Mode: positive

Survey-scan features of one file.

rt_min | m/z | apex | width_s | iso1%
11.41 | 158.009 | 1.6e1 | 5 | -
11.42 | 497.323 | 1.7e1 | 2 | -
11.42 | 140.999 | 1.7e1 | 8 | -
11.43 | 143.967 | 2.1e1 | 4 | -
11.44 | 229.055 | 1.2e1 | 4 | -
11.44 | 101.071 | 1.2e1 | 8 | -
11.45 | 130.971 | 2.2e1 | 12 | -
11.45 | 100.012 | 1.2e1 | 5 | -
11.45 | 223.995 | 1.2e1 | 5 | -
11.46 | 392.192 | 8.3e0 | 5 | -
11.47 | 527.249 | 2.7e1 | 7 | -
11.47 | 337.286 | 1.2e1 | 3 | -
11.48 | 115.966 | 2.3e1 | 11 | -
11.48 | 471.149 | 2.1e1 | 2 | -
11.48 | 110.520 | 8.1e0 | 6 | -
11.49 | 117.967 | 1.0e1 | 3 | -
11.50 | 505.269 | 4.4e1 | 9 | -
11.50 | 139.991 | 3.6e1 | 12 | -
11.50 | 334.249 | 2.6e1 | 8 | -
11.50 | 507.277 | 2.5e1 | 5 | -
11.50 | 473.162 | 9.6e0 | 4 | -
11.50 | 302.985 | 9.1e0 | 5 | -
11.52 | 452.246 | 4.3e1 | 7 | -
11.52 | 560.195 | 1.5e1 | 6 | -
11.52 | 413.216 | 9.2e0 | 4 | -
11.52 | 287.137 | 8.1e0 | 3 | -
11.53 | 559.181 | 2.2e1 | 5 | -
11.53 | 460.288 | 2.2e1 | 3 | -
11.54 | 112.967 | 1.5e1 | 5 | -
11.55 | 412.221 | 2.7e1 | 4 | -
11.55 | 633.215 | 2.1e1 | 5 | -
11.56 | 542.324 | 2.1e1 | 3 | -
11.56 | 596.331 | 1.7e1 | 5 | -
11.58 | 143.963 | 2.0e1 | 10 | -
11.58 | 145.953 | 1.0e1 | 5 | -
11.58 | 471.251 | 8.8e0 | 4 | -
11.59 | 139.994 | 3.4e1 | 8 | -
11.59 | 569.245 | 2.6e1 | 3 | -
11.59 | 560.383 | 3.2e1 | 5 | -
11.59 | 569.234 | 2.5e1 | 4 | -
11.59 | 571.239 | 2.2e1 | 6 | -
11.59 | 141.005 | 1.7e1 | 4 | -
11.59 | 112.964 | 1.2e1 | 4 | -
11.60 | 538.321 | 3.6e1 | 6 | -
11.60 | 243.217 | 1.7e1 | 5 | -
11.61 | 568.238 | 3.3e1 | 5 | -
11.61 | 258.891 | 9.1e0 | 6 | -
11.61 | 159.966 | 8.1e0 | 4 | -
11.62 | 571.254 | 2.3e1 | 6 | -
11.62 | 633.201 | 2.3e1 | 3 | -
11.62 | 311.041 | 2.0e1 | 4 | -
11.62 | 337.276 | 1.9e1 | 4 | -
11.62 | 140.999 | 1.6e1 | 5 | -
11.63 | 568.245 | 2.8e1 | 6 | -
11.63 | 515.326 | 1.9e1 | 4 | -
11.63 | 355.288 | 1.5e1 | 8 | -
11.63 | 111.986 | 1.2e1 | 5 | -
11.63 | 617.253 | 1.2e1 | 5 | -
11.63 | 572.248 | 8.1e0 | 3 | -
11.64 | 158.007 | 1.4e1 | 4 | -
11.64 | 840.507 | 9.1e0 | 8 | -
11.64 | 130.972 | 3.0e1 | 12 | -
11.64 | 111.525 | 2.4e1 | 6 | -
11.64 | 143.968 | 2.1e1 | 4 | -
11.64 | 311.034 | 1.4e1 | 3 | -
11.64 | 145.954 | 1.4e1 | 3 | -
11.65 | 112.519 | 1.9e1 | 4 | -
11.65 | 544.281 | 1.4e1 | 4 | -
11.65 | 113.018 | 1.4e1 | 4 | -
11.65 | 581.303 | 8.1e0 | 5 | -
11.66 | 143.967 | 2.5e1 | 8 | -
11.66 | 130.013 | 1.5e1 | 6 | -
11.67 | 165.989 | 1.1e1 | 7 | -
11.70 | 337.277 | 2.7e1 | 5 | -
11.70 | 142.993 | 9.1e0 | 4 | -
11.72 | 100.015 | 1.2e1 | 8 | -
11.73 | 184.991 | 3.1e1 | 3 | -
11.73 | 101.074 | 1.7e1 | 7 | -
11.74 | 125.974 | 1.0e1 | 5 | -
11.75 | 141.003 | 2.2e1 | 6 | -
11.76 | 117.963 | 1.2e1 | 11 | -
11.80 | 143.964 | 2.6e1 | 7 | -
11.81 | 840.530 | 1.2e1 | 5 | -
11.82 | 184.991 | 2.7e1 | 3 | -
11.84 | 140.998 | 2.5e1 | 6 | -
11.84 | 111.988 | 1.6e1 | 3 | -
11.86 | 130.972 | 1.6e1 | 3 | -
11.86 | 144.984 | 1.4e1 | 6 | -
11.86 | 143.969 | 2.3e1 | 7 | -
11.86 | 142.994 | 1.3e1 | 6 | -
11.86 | 243.894 | 1.2e1 | 6 | -
11.87 | 186.970 | 3.4e1 | 8 | -
11.87 | 471.257 | 2.3e1 | 10 | -
11.89 | 490.273 | 1.1e1 | 4 | -
11.89 | 110.520 | 8.1e0 | 5 | -
11.90 | 704.530 | 1.8e1 | 4 | -
11.91 | 137.970 | 9.1e0 | 7 | -
11.92 | 113.015 | 1.6e1 | 4 | -
11.92 | 223.999 | 1.3e1 | 3 | -
11.92 | 112.960 | 1.1e1 | 4 | -
